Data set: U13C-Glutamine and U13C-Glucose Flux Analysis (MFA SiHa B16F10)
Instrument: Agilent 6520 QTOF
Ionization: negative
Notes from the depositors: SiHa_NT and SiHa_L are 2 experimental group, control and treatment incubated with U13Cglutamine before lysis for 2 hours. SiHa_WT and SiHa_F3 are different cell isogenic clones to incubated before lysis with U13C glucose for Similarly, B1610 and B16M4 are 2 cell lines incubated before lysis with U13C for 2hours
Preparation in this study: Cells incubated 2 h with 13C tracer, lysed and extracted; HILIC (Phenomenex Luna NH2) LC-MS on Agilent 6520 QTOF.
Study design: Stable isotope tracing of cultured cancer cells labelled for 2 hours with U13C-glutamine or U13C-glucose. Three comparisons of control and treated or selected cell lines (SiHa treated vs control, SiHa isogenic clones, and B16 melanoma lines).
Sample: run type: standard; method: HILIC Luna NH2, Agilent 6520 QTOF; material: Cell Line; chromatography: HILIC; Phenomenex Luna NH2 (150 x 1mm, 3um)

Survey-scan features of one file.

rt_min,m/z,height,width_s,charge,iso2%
17.91,430.969,1.1e3,11,-,-
17.91,542.929,7.6e2,6,-,-
17.93,352.994,1.6e3,17,-,-
17.93,157.014,1.5e3,11,-,-
17.93,285.099,1.1e3,8,-,-
17.93,377.996,1.0e3,12,-,-
17.93,359.984,8.6e2,13,-,-
17.93,235.182,8.5e2,5,-,-
17.93,465.285,7.9e2,25,-,-
17.93,455.966,7.6e2,11,-,-
17.95,298.003,1.4e3,7,-,-
17.95,638.077,1.1e3,16,-,-
17.95,595.004,9.5e2,14,-,-
17.96,312.977,1.7e3,12,-,-
17.96,400.970,8.6e2,9,-,-
17.96,278.988,8.4e2,12,-,-
17.96,342.969,8.2e2,16,-,-
18.00,312.974,1.6e3,19,-,-
18.00,338.899,7.9e2,16,-,-
18.03,257.006,1.8e3,22,-,-
18.03,199.002,1.7e3,26,-,-
18.05,138.982,9.0e2,21,-,-
18.08,174.058,1.8e3,157,-,-
18.08,245.006,1.8e3,17,-,-
18.10,73.030,1.8e3,25,-,-
18.10,489.027,1.2e3,14,-,-
18.10,208.072,8.2e2,8,-,-
18.11,1041.049,2.0e3,19,1,-
18.11,467.042,1.2e3,14,-,-
18.11,405.028,9.2e2,11,-,-
18.11,691.977,8.6e2,24,-,-
18.13,1041.059,1.8e3,11,1,-
18.15,217.011,8.5e2,14,-,-
18.15,67.020,8.3e2,19,-,-
18.16,426.023,1.5e3,22,-,-
18.16,780.019,1.4e3,8,-,-
18.16,540.052,1.3e3,21,-,-
18.16,186.973,9.1e2,23,-,-
18.18,425.091,1.9e3,29,-,-
18.18,408.011,1.5e3,22,-,-
18.18,241.980,1.2e3,9,-,-
18.18,272.957,1.1e3,5,-,-
18.20,842.017,9.2e2,22,-,-
18.20,310.903,8.8e2,12,-,-
18.21,820.044,2.1e3,24,-,-
18.21,802.033,1.8e3,23,1,17
18.21,254.954,8.6e2,19,-,-
18.23,112.012,1.1e3,27,-,-
18.23,479.065,1.1e3,29,-,-
18.23,211.000,8.5e2,15,-,-
18.26,780.023,1.9e3,20,-,-
18.26,821.048,8.1e2,16,-,-
18.30,411.081,1.1e3,10,-,-
18.30,141.015,1.1e3,26,-,-
18.31,461.291,1.0e3,35,-,-
18.33,283.264,1.0e3,27,-,-
18.33,134.972,9.0e2,27,-,-
18.33,274.880,8.1e2,7,-,-
18.36,290.955,1.7e3,22,-,-
18.36,396.866,1.0e3,7,-,-
18.36,972.027,8.5e2,14,1,-
18.36,208.072,8.3e2,5,-,-
18.43,462.975,1.7e3,16,1,-
18.43,384.001,1.5e3,16,-,-
18.43,192.909,1.2e3,11,-,-
18.43,952.024,9.8e2,13,-,-
18.43,196.976,8.6e2,14,-,-
18.45,442.866,1.1e3,7,-,-
18.46,294.885,9.3e2,12,-,-
18.46,143.107,9.2e2,35,-,-
18.48,286.919,1.5e3,18,-,-
18.48,157.122,1.1e3,9,-,-
18.48,386.002,1.0e3,12,-,-
18.48,534.915,8.5e2,16,-,-
18.50,314.956,2.0e3,14,-,-
18.50,600.924,1.1e3,11,-,-
18.50,416.907,1.0e3,18,-,-
18.50,451.141,9.4e2,15,-,-
18.50,384.894,7.7e2,9,-,-
18.51,290.959,1.7e3,23,-,-
18.51,414.996,1.4e3,13,-,-
18.51,152.930,1.0e3,59,-,-
18.51,529.021,8.3e2,8,-,-
18.53,408.931,1.4e3,6,-,-
18.53,363.890,1.3e3,15,-,-
18.53,550.878,1.0e3,16,-,-
18.53,306.918,9.7e2,13,-,-
18.53,548.046,7.6e2,10,-,-
18.55,436.928,1.5e3,15,-,-
18.55,408.925,1.1e3,17,-,-
18.55,438.925,8.2e2,10,-,-
18.55,179.886,7.6e2,15,-,-
18.56,448.997,1.6e3,15,-,-
18.56,382.900,1.4e3,11,-,-
18.56,263.965,1.3e3,16,-,-
18.56,285.047,9.2e2,8,-,-
18.56,438.934,8.5e2,20,-,-
18.56,490.912,7.7e2,11,-,-
18.58,270.948,2.1e3,25,-,-
18.58,532.868,8.1e2,18,-,-
18.58,217.099,8.1e2,15,-,-
18.58,305.015,7.6e2,6,-,-
18.60,192.061,1.3e3,8,-,-
18.61,442.879,2.1e3,9,-,-
18.61,260.918,1.2e3,18,-,-
18.61,222.936,1.1e3,9,-,-
18.61,305.921,9.9e2,14,-,-
18.61,452.903,9.9e2,14,-,-
18.61,264.960,9.7e2,14,-,-
18.61,419.035,9.3e2,8,-,-
18.61,211.078,8.2e2,64,-,-
18.63,274.880,1.9e3,10,-,-
18.63,426.905,1.2e3,15,-,-
18.63,691.974,1.1e3,23,-,-
18.63,1030.011,1.0e3,31,-,-
18.63,548.888,9.5e2,21,-,-
18.63,233.043,8.1e2,10,-,-
18.65,255.232,1.1e3,97,-,-
18.65,295.994,1.0e3,15,-,-
18.65,581.366,9.4e2,132,-,-
18.66,311.019,1.0e3,9,-,-
18.68,446.913,1.9e3,21,-,-
18.68,342.941,1.4e3,22,-,-
18.68,254.901,1.2e3,9,-,-
18.68,470.910,1.1e3,20,-,-
18.68,305.917,1.0e3,12,-,-
18.68,380.917,8.6e2,8,-,-
18.68,318.895,7.6e2,6,-,-
18.70,496.895,1.6e3,34,1,-
18.70,306.919,1.1e3,9,-,-
18.70,177.895,1.0e3,10,-,-
18.70,141.016,1.0e3,83,-,-
18.70,521.893,8.9e2,20,-,-
18.71,214.939,2.0e3,14,-,-
18.71,260.921,1.0e3,10,-,-
18.71,434.286,9.0e2,11,-,-
18.71,466.885,8.0e2,7,-,-
18.71,489.290,7.6e2,5,-,-
18.73,192.910,2.0e3,15,-,-
18.73,388.913,1.7e3,10,-,-
18.73,350.860,1.6e3,9,-,-
18.73,192.064,1.2e3,12,-,-
18.73,304.169,8.8e2,22,-,-
18.73,450.947,7.7e2,10,-,-
18.75,293.890,1.5e3,30,-,-
18.75,412.826,1.0e3,21,-,-
18.75,473.289,9.3e2,21,-,-
18.75,271.095,9.1e2,7,-,-
18.76,456.835,1.1e3,19,-,-
18.76,173.073,9.9e2,18,-,-
18.76,435.283,8.4e2,8,-,-
18.76,374.970,8.0e2,9,-,-
18.78,416.268,1.7e3,235,-,-
18.78,138.931,1.5e3,12,-,-
18.78,265.147,1.4e3,31,-,-
18.78,195.032,1.1e3,45,-,-
18.80,475.843,1.4e3,15,1,-
18.80,461.288,1.2e3,35,-,-
18.80,312.901,1.1e3,11,-,-
18.80,578.820,9.4e2,13,-,-
18.80,134.969,9.1e2,6,-,-
18.80,259.921,8.4e2,17,-,-
18.81,120.038,1.9e3,8,-,-
18.81,176.976,1.2e3,27,-,-
18.81,285.097,9.7e2,10,-,-
18.81,227.198,8.5e2,7,-,-
18.83,380.908,8.7e2,20,-,-
18.83,374.955,8.7e2,13,-,-
18.83,535.062,8.4e2,23,-,-
18.83,519.328,7.7e2,23,-,-
18.85,612.015,1.8e3,14,-,-
18.85,235.914,8.8e2,29,-,-
18.86,117.016,1.3e3,4,-,-
18.86,229.007,1.2e3,13,-,-
18.86,439.876,8.3e2,22,-,-
18.86,633.992,7.7e2,16,-,-
18.88,233.049,9.4e2,7,-,-
18.88,208.070,9.4e2,35,-,-
18.88,463.277,8.3e2,10,-,-
18.90,450.003,9.2e2,21,-,-
18.91,361.034,1.5e3,24,-,-
18.91,245.094,8.5e2,7,-,-
18.91,267.900,7.7e2,14,-,-
18.93,429.029,1.0e3,25,-,-
18.93,138.979,7.8e2,25,-,-
18.95,529.996,1.6e3,18,-,-
18.95,621.967,1.0e3,24,-,-
18.95,358.897,9.7e2,13,-,-
18.95,448.270,9.7e2,17,-,-
18.95,235.112,8.9e2,22,-,-
18.95,854.055,8.3e2,7,-,-
18.95,270.948,8.2e2,13,-,-
18.95,508.010,8.0e2,18,-,-
18.96,286.910,1.9e3,38,-,-
18.96,615.983,1.5e3,16,1,-
18.96,485.982,1.4e3,13,-,-
18.96,188.956,1.3e3,23,-,-
18.96,395.921,9.4e2,11,-,-
18.96,283.262,9.1e2,21,-,-
18.96,607.971,8.9e2,23,-,-
